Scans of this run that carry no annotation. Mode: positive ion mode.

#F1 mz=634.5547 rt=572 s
115.1091 34
138.1327 33
158.9668 33
184.8948 30
226.9514 32
227.1988 30
255.2305 100
283.2576 43
297.2796 30
301.8592 34
362.9244 36
394.7636 33
411.3414 33
566.6720 31

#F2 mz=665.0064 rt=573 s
105.0705 49
115.1151 71
140.0671 44
158.9582 43
173.1519 62
184.8923 44
214.1596 100
241.1993 44
243.1725 74
272.1911 45
311.9061 50
514.1438 46
656.0054 50
658.4522 69

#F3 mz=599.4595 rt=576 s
90.9773 13
106.9434 11
111.0819 16
128.1585 11
226.9725 16
254.1312 13
268.2990 11
296.8789 15
302.9518 12
339.3094 11
362.9568 10
411.3604 100
412.3624 45
597.4633 13

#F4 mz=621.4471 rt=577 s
195.1000 39
216.9230 47
247.1571 38
284.9134 36
285.8033 38
301.2139 38
385.3219 36
429.3514 39
488.7935 51
562.4827 36
619.4526 44
619.4954 47
619.5435 56
621.4461 100

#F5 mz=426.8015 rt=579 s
85.0973 25
90.9770 100
95.0827 23
102.0647 38
107.9659 26
111.1243 35
190.9097 43
199.0762 28
209.0948 27
242.8454 28
253.8630 27
258.8922 22
283.1900 26
382.3441 32

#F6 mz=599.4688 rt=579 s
158.9655 66
184.9850 62
222.9097 77
226.9486 99
228.9665 60
250.8597 62
252.9326 65
270.1365 73
295.1925 100
309.2763 76
343.7710 67
533.0503 73
533.4680 61
589.9747 62

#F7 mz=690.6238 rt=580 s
87.9781 35
170.9576 30
216.9199 32
261.9193 25
269.2444 47
283.2633 50
297.2764 46
309.2845 52
352.9077 37
403.2416 25
535.2947 29
664.9516 34
688.5209 34
690.6180 100

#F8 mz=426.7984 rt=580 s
90.9728 100
95.0862 65
113.1363 49
118.0541 57
190.9006 46
242.8413 50
258.8889 41
308.8416 47
310.8291 44
392.0511 34
393.2683 37
424.4963 40
425.1928 61
425.2797 42

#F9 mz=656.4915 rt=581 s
101.0965 42
141.0381 48
159.9685 41
173.1741 50
200.9477 47
267.1052 46
283.2490 43
302.8376 48
316.8512 46
327.2250 47
383.7781 42
566.7007 50
618.4041 58
656.4871 100

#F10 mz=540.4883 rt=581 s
133.0817 24
140.0671 25
195.1456 22
227.1222 24
238.2498 35
239.2518 22
250.2532 100
251.2574 40
252.2649 25
404.9200 23
505.4789 21
522.4799 36
523.4850 25
538.4084 27

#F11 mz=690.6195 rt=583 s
90.9756 28
102.0644 29
141.1634 29
165.0880 29
190.8927 28
216.9290 47
250.1699 29
255.2345 40
273.1270 35
283.2591 100
304.8340 30
416.8804 32
673.6287 29
690.6139 53

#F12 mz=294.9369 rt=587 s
90.9830 35
107.9674 20
121.0972 20
158.9621 57
160.9605 20
206.8746 39
217.1027 32
226.9554 100
226.9812 19
228.9592 17
252.8806 18
261.2278 18
279.2314 27
293.2793 31

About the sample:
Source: Homo sapiens
MS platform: maXis
Run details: material: skin swab, Foot; time: week 9; clinical group: healthy; method: C18 positive ESI, maXis Q-TOF; treatment: personal products resumed
Project: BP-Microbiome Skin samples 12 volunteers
